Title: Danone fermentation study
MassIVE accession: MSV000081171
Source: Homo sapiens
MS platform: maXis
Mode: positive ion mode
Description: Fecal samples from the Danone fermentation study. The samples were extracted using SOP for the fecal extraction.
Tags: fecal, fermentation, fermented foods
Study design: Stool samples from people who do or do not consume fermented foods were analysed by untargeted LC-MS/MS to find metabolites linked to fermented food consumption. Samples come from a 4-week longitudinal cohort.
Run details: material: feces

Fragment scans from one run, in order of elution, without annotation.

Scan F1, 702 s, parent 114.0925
114.090 31, 108.958 14, 108.010 4, 100.943 8, 97.029 5, 90.948 100, 90.922 5, 85.079 5

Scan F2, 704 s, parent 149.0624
149.060 100, 140.019 1, 131.976 1, 131.069 1, 126.977 1, 106.919 2, 106.034 3, 105.033 14

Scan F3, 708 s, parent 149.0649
147.063 5, 137.035 5, 132.001 9, 109.080 4, 106.038 14, 105.033 100, 94.969 4, 83.974 5, 77.037 5

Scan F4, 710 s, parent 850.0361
850.043 31, 810.018 3, 809.002 16, 808.003 100, 694.006 3, 675.977 7, 655.968 3, 635.963 2, 583.983 4, 563.990 2, 543.958 4, 510.855 2, 451.948 4, 391.946 3, 391.924 3, 319.933 5, 257.943 2, 248.916 2

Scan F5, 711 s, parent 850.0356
850.048 36, 809.004 24, 807.998 100, 695.990 4, 675.982 13, 655.976 4, 563.978 3, 543.970 3, 523.950 5, 451.946 3, 411.937 3, 359.938 4, 317.939 5, 301.914 3, 254.970 5, 248.913 3, 245.937 5, 243.945 4

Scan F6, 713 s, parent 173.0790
173.077 100, 162.003 6, 157.084 11, 155.991 5, 150.041 5, 150.013 33, 148.979 23, 141.017 7, 137.099 9, 132.005 7, 130.060 6, 119.948 6, 105.036 12, 104.007 8

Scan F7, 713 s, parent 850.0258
810.009 3, 808.998 18, 807.999 100, 807.869 3, 695.983 4, 693.999 4, 675.972 14, 670.120 2, 563.973 6, 545.934 3, 543.959 3, 319.939 3, 299.936 3, 256.966 3, 246.920 3, 245.934 6, 182.966 3, 175.989 4

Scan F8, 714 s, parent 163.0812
144.051 21, 141.025 18, 137.989 11, 131.970 13, 128.961 9, 127.978 14, 118.998 10, 117.982 13, 116.998 8, 114.964 12, 106.038 10, 105.033 100, 89.942 12

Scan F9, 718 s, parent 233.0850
218.072 55, 215.020 94, 211.946 100, 209.068 34, 209.039 52, 197.155 44, 184.918 63, 181.020 39, 170.915 59, 163.034 50, 162.962 34, 135.068 39, 120.998 53, 119.051 42, 109.099 38, 105.032 66, 95.083 34, 95.049 36

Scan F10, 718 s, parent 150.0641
150.061 48, 144.989 10, 140.954 6, 126.971 6, 126.045 7, 122.016 8, 121.037 7, 117.024 8, 105.137 7, 105.034 100, 98.984 7, 89.061 9, 88.017 8, 77.038 10

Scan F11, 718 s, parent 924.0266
924.014 3, 922.010 100, 790.993 2, 789.991 10, 678.974 1, 677.979 9, 566.964 1, 565.963 4, 545.958 1, 453.948 2, 433.941 1, 341.936 1, 321.929 3, 319.935 1, 250.910 2, 247.932 4, 245.939 1, 229.922 1

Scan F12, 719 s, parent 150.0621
148.020 7, 146.028 16, 137.043 13, 132.000 6, 128.025 8, 127.988 9, 106.035 15, 105.033 100, 95.049 10, 89.064 8, 77.037 8

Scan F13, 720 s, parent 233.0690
211.939 55, 209.989 43, 209.068 28, 204.998 24, 195.906 25, 191.967 22, 191.064 22, 188.927 55, 164.995 25, 161.952 23, 151.099 19, 115.956 30, 105.034 100, 99.041 36, 90.946 30, 84.951 28

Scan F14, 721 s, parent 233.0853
218.076 32, 216.159 20, 215.144 19, 212.935 20, 211.940 100, 207.056 17, 188.923 27, 180.908 17, 179.104 19, 179.007 20, 170.907 17, 169.945 18, 167.949 38, 162.989 22, 154.983 21, 145.930 18, 100.988 20

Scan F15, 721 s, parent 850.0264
810.006 8, 809.002 19, 808.001 100, 676.986 4, 675.986 11, 663.282 3, 563.964 7, 544.950 3, 543.963 9, 431.939 3, 429.951 4, 319.941 3, 299.924 3, 256.968 3, 247.002 4, 245.937 7, 243.951 3, 235.974 3

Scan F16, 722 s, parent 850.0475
850.047 22, 810.019 4, 809.003 19, 807.998 100, 807.879 4, 695.979 3, 675.977 12, 635.974 3, 543.977 5, 523.953 6, 454.960 3, 451.949 5, 411.936 3, 299.926 5, 247.930 3, 246.919 4, 245.934 15, 234.965 3

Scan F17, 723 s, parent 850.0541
850.055 26, 810.013 4, 809.007 19, 808.001 100, 760.647 2, 676.990 2, 675.983 12, 655.972 4, 583.976 2, 567.842 2, 563.950 3, 543.958 3, 451.960 3, 359.948 4, 319.940 3, 299.936 2, 245.934 6, 225.147 2

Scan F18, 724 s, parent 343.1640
331.379 4, 328.876 2, 321.844 3, 321.154 4, 295.872 3, 295.053 4, 294.880 3, 282.090 3, 257.914 4, 214.944 4, 195.175 3, 182.961 2, 167.040 3, 164.080 15, 163.076 100, 121.100 4, 106.034 3, 105.035 21

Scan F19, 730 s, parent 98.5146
97.009 20, 96.009 88, 90.947 12, 87.004 100

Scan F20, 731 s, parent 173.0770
173.080 100, 155.972 7, 155.005 7, 151.016 7, 150.015 29, 149.927 5, 137.108 12, 130.064 14, 125.984 6, 113.966 6, 110.972 9, 108.989 10, 105.033 6, 89.939 6, 84.961 6

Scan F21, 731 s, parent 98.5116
96.009 33, 88.005 15, 87.004 100, 78.995 10

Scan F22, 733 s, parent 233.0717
219.075 40, 219.015 37, 218.099 37, 215.033 48, 212.951 34, 211.941 40, 206.938 40, 201.050 36, 195.974 30, 188.923 36, 168.918 36, 163.074 31, 160.993 48, 155.976 31, 140.992 36, 121.969 46, 105.037 100, 84.959 57

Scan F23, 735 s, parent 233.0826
233.079 100, 228.902 4, 226.808 5, 221.919 9, 218.070 6, 211.947 6, 209.068 4, 206.939 5, 204.947 4, 200.913 4, 191.021 7, 179.000 8, 164.986 4, 161.010 4, 131.970 4, 105.033 14, 95.052 4, 89.061 8

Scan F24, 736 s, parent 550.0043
537.998 8, 536.999 9, 527.992 9, 527.494 32, 526.992 100, 525.994 11, 470.937 6, 468.481 6, 427.258 6, 398.350 6, 339.941 6, 338.108 19, 337.105 46, 238.954 5, 233.082 5, 149.978 6, 115.956 21, 95.012 6

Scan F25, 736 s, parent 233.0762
233.079 100, 227.968 4, 225.067 5, 217.104 5, 215.023 16, 211.943 9, 209.067 10, 202.007 5, 201.894 4, 193.924 4, 190.964 4, 177.976 3, 174.970 6, 161.134 4, 155.063 4, 149.049 4, 135.953 5, 105.032 5

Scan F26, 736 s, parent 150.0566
144.986 10, 122.017 20, 121.064 9, 113.962 7, 107.049 8, 106.038 11, 105.033 100, 89.059 10, 87.046 8

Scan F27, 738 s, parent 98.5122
96.011 100, 87.004 93, 86.007 23, 80.975 19

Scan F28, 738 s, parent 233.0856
230.028 29, 215.994 25, 215.019 22, 211.943 56, 197.011 36, 193.926 19, 191.932 18, 184.988 25, 179.001 19, 168.072 40, 167.000 32, 164.985 24, 163.073 30, 113.968 28, 105.034 100, 79.050 20

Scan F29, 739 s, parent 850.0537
850.054 36, 810.003 3, 809.003 19, 808.000 100, 807.849 3, 807.519 3, 731.349 3, 695.984 3, 675.978 9, 656.002 3, 563.973 4, 451.962 5, 320.919 3, 299.925 5, 245.938 3, 212.914 3, 175.991 4, 125.993 3

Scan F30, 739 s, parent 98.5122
97.009 5, 96.010 100, 90.950 4, 87.005 46, 80.974 5, 77.997 10

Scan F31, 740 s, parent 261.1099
261.112 100, 249.994 6, 246.040 10, 237.965 10, 237.068 9, 237.027 5, 235.058 6, 220.927 14, 219.957 6, 214.928 8, 208.106 7, 201.135 7, 188.041 13, 185.889 5, 181.002 7, 176.939 5, 155.020 7, 95.061 5

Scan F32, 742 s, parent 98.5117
96.009 55, 95.011 11, 87.005 100, 86.980 9, 80.974 25

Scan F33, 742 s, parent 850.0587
850.047 55, 810.014 2, 809.006 22, 808.910 2, 808.001 100, 675.986 5, 639.970 2, 623.603 2, 563.964 4, 543.949 2, 451.949 2, 411.938 2, 319.930 3, 297.927 2, 247.936 3, 245.940 5, 227.925 2, 183.958 4

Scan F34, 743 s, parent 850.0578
850.045 35, 811.044 2, 809.998 4, 808.997 17, 808.001 100, 675.976 8, 619.898 2, 563.977 3, 543.962 3, 500.991 3, 431.946 3, 337.941 2, 328.961 2, 327.882 2, 245.934 4, 175.991 3, 173.995 3, 77.040 3

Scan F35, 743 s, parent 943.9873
943.989 100, 900.875 5, 794.570 5, 793.849 9, 762.450 6, 703.646 6, 702.261 7, 700.482 10, 652.143 9, 644.431 6, 634.733 6, 609.439 7, 565.927 7, 507.690 7, 394.853 5, 376.305 6, 358.006 10, 350.779 7

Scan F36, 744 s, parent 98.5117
96.010 100, 90.947 17, 87.003 90, 86.006 31

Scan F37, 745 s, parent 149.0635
140.950 10, 131.970 4, 130.967 6, 130.029 5, 126.969 5, 125.004 6, 105.963 5, 105.034 100, 104.867 5, 102.943 8, 90.947 4, 89.060 5

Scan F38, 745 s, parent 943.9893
943.989 100, 923.998 13, 894.917 10, 765.784 9, 719.419 7, 689.501 9, 681.733 7, 667.383 7, 646.317 9, 597.692 8, 593.041 8, 585.664 7, 578.688 8, 480.946 7, 477.381 7, 451.507 8, 228.207 11, 149.060 8

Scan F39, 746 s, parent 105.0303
103.054 20, 95.050 27, 88.024 42, 77.040 100

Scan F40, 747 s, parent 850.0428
850.052 28, 810.004 5, 808.999 14, 807.998 100, 695.983 3, 676.976 2, 675.971 8, 655.977 4, 655.896 2, 564.971 2, 563.974 3, 431.948 3, 319.934 2, 317.935 2, 248.932 3, 245.932 3, 227.927 2, 180.978 2

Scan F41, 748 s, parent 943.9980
943.993 100, 940.983 9, 857.490 6, 829.838 7, 782.960 9, 764.435 7, 749.632 6, 734.246 6, 705.928 6, 701.918 6, 586.798 8, 483.523 7, 473.426 11, 435.074 5, 365.149 5, 337.098 14, 261.106 7, 115.030 7

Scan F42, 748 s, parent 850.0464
850.052 27, 809.996 3, 809.005 18, 808.000 100, 807.889 3, 675.973 11, 563.966 7, 543.965 4, 431.956 4, 320.973 2, 317.943 4, 297.937 2, 266.929 4, 245.933 9, 183.951 2, 175.989 4, 173.992 3, 153.986 2

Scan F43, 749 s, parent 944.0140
824.833 88, 775.710 64, 770.033 85, 753.521 73, 742.418 82, 740.529 67, 709.919 70, 584.747 61, 545.306 67, 523.882 91, 521.688 64, 485.038 64, 449.704 85, 440.407 100, 421.230 61, 412.691 64, 366.131 67, 181.964 100

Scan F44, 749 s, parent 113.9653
113.967 45, 108.955 19, 100.944 35, 91.949 5, 90.947 100, 85.063 8

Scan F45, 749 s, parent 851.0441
809.159 3, 809.001 15, 808.874 2, 808.001 100, 769.750 2, 756.923 2, 675.976 5, 655.965 4, 543.960 6, 523.959 3, 391.940 2, 338.111 2, 319.933 4, 299.932 5, 256.966 3, 245.939 9, 196.988 3, 175.988 3

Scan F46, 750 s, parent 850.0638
809.999 6, 809.006 14, 808.001 100, 676.978 3, 675.982 7, 642.209 2, 565.969 2, 564.974 2, 563.966 8, 523.948 3, 451.951 4, 411.932 3, 328.973 3, 254.978 2, 245.937 2, 243.938 3, 175.988 3, 171.059 3

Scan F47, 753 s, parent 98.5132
96.010 100, 95.016 17, 87.004 71

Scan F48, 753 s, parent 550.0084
538.009 8, 536.989 8, 528.490 13, 527.998 17, 527.503 11, 526.997 100, 526.518 7, 525.979 10, 510.083 9, 393.942 8, 338.832 7, 338.104 18, 337.103 75, 272.935 8, 233.075 15, 149.063 9, 133.970 35, 115.955 9

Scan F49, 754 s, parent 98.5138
96.120 9, 96.009 56, 95.010 13, 93.873 14, 87.114 13, 87.004 100, 86.989 14, 86.932 11, 82.997 11, 80.975 9, 77.998 10

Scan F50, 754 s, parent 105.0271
95.049 100, 77.038 28

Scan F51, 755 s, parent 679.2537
617.927 5, 614.722 5, 585.160 6, 580.889 6, 579.934 5, 577.006 6, 537.254 5, 520.270 8, 483.801 6, 439.348 6, 409.794 5, 391.083 5, 367.140 14, 366.137 36, 365.136 100, 338.111 15, 337.102 37, 105.036 5

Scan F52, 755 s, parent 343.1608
341.271 3, 341.134 3, 323.366 3, 303.379 4, 302.959 2, 302.054 3, 301.860 3, 300.157 2, 275.065 3, 260.165 3, 221.087 4, 164.077 18, 163.074 100, 163.042 3, 149.063 6, 143.977 3, 107.033 3, 105.032 24

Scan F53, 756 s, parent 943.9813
943.989 100, 927.752 7, 924.474 10, 922.015 7, 921.965 8, 866.930 8, 828.977 7, 794.129 8, 744.489 7, 722.781 8, 631.260 7, 610.635 7, 556.852 8, 545.951 7, 485.930 8, 361.941 6, 348.118 7, 215.018 9

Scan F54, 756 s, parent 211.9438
205.934 4, 202.933 6, 201.929 5, 194.116 5, 190.975 5, 179.184 5, 161.904 5, 155.985 4, 153.926 5, 152.046 4, 150.065 18, 149.060 100, 135.114 4, 124.993 5, 123.117 3, 106.038 5, 105.032 39, 83.023 4

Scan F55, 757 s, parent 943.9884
943.995 100, 941.921 7, 872.591 6, 833.483 8, 772.601 7, 746.358 10, 737.829 6, 702.137 6, 680.260 6, 657.979 8, 644.877 6, 504.777 8, 420.918 8, 417.691 6, 411.861 6, 405.020 10, 400.084 7, 319.934 11

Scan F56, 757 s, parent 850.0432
850.049 22, 808.995 16, 808.001 100, 693.996 3, 676.985 3, 675.989 13, 655.986 4, 563.961 5, 543.957 2, 523.961 4, 451.942 2, 431.950 4, 431.924 2, 319.935 5, 299.930 4, 297.934 3, 245.930 2, 236.964 3

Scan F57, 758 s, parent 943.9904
943.999 100, 941.975 7, 841.979 12, 834.312 9, 773.802 8, 712.614 7, 682.860 9, 650.335 9, 617.736 7, 616.249 7, 565.960 6, 480.793 7, 461.684 6, 451.955 7, 436.937 7, 413.938 7, 406.821 7, 402.775 6

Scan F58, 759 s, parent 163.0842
153.953 17, 145.952 10, 144.992 22, 142.983 16, 139.984 26, 132.962 11, 119.963 12, 118.941 11, 118.027 13, 107.076 15, 106.035 11, 105.032 100, 105.007 8

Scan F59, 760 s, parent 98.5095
96.007 100, 95.979 45, 87.004 51, 80.973 84

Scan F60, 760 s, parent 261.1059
261.108 100, 256.902 6, 254.883 7, 244.881 8, 241.947 8, 221.982 6, 213.137 8, 203.097 6, 197.982 6, 177.104 7, 149.004 7, 128.065 7, 121.098 9, 114.061 8, 105.033 13, 102.961 7, 100.988 10

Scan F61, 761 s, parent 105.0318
105.034 100, 95.048 12

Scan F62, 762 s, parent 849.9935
810.010 5, 809.005 14, 808.000 100, 807.909 6, 807.831 3, 734.138 2, 675.984 10, 666.984 2, 655.960 4, 583.955 2, 563.972 4, 501.836 3, 369.955 2, 337.114 4, 332.979 3, 248.917 3, 245.937 7, 175.989 3

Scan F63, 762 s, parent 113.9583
113.962 100, 109.957 7, 108.959 9, 108.013 10, 102.959 6, 100.943 6, 90.948 96, 90.920 5

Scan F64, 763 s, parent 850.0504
850.050 23, 809.004 15, 808.729 2, 808.004 100, 807.804 3, 675.976 13, 583.968 5, 564.957 5, 543.962 4, 523.954 5, 370.012 3, 339.937 2, 320.911 2, 319.930 4, 317.953 4, 299.930 4, 288.016 3, 175.991 3

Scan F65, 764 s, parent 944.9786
927.922 51, 901.986 47, 816.721 43, 789.990 40, 666.732 53, 657.520 45, 654.753 43, 613.193 43, 524.840 62, 476.324 100, 448.897 53, 433.974 40, 405.730 40, 378.773 57, 341.360 40, 237.942 62, 233.019 70, 173.135 43

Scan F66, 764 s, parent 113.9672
108.958 17, 100.939 5, 100.030 10, 90.946 100

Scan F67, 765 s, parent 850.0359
850.049 30, 809.005 29, 808.000 100, 695.990 6, 675.985 16, 655.960 3, 563.971 12, 543.964 5, 471.964 6, 462.006 3, 451.950 3, 391.944 3, 359.952 4, 319.938 4, 299.919 4, 245.939 6, 182.970 3, 155.982 3

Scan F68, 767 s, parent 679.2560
659.962 8, 630.568 9, 606.702 13, 603.828 7, 601.497 8, 597.978 7, 597.946 8, 549.393 7, 542.927 8, 472.793 7, 406.833 7, 366.137 29, 365.135 100, 365.054 7, 338.101 8, 337.107 42, 243.094 6, 179.002 6

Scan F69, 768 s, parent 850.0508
850.053 35, 808.999 25, 808.001 100, 807.912 5, 695.991 3, 693.983 3, 675.980 13, 645.547 4, 543.961 3, 451.957 3, 388.994 3, 339.943 3, 337.110 3, 299.931 3, 256.962 3, 247.014 3, 245.942 5, 236.958 4

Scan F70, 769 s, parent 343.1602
341.254 4, 333.392 6, 324.853 3, 283.021 3, 270.992 3, 268.156 3, 265.863 3, 217.160 3, 198.982 3, 184.930 3, 164.075 14, 163.076 100, 150.956 3, 150.068 4, 149.056 9, 145.070 4, 105.031 15, 91.056 3

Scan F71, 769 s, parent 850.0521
850.047 31, 809.005 15, 808.001 100, 807.907 8, 706.282 3, 676.982 4, 675.978 7, 655.982 4, 583.968 3, 563.962 3, 543.950 3, 523.947 4, 322.940 3, 319.929 3, 317.940 4, 299.929 4, 247.926 3, 175.989 3

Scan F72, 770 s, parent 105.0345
105.034 100, 95.052 17, 77.275 5, 77.141 10

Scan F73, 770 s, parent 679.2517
666.284 5, 637.725 4, 610.684 4, 603.579 6, 597.878 4, 555.848 4, 535.018 6, 516.863 5, 442.978 5, 381.789 5, 366.136 10, 366.071 4, 365.135 100, 337.105 43, 337.069 4, 321.937 4, 298.282 4, 149.068 4

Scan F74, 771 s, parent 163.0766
163.076 100, 161.000 9, 140.013 9, 139.983 11, 138.989 9, 105.034 18
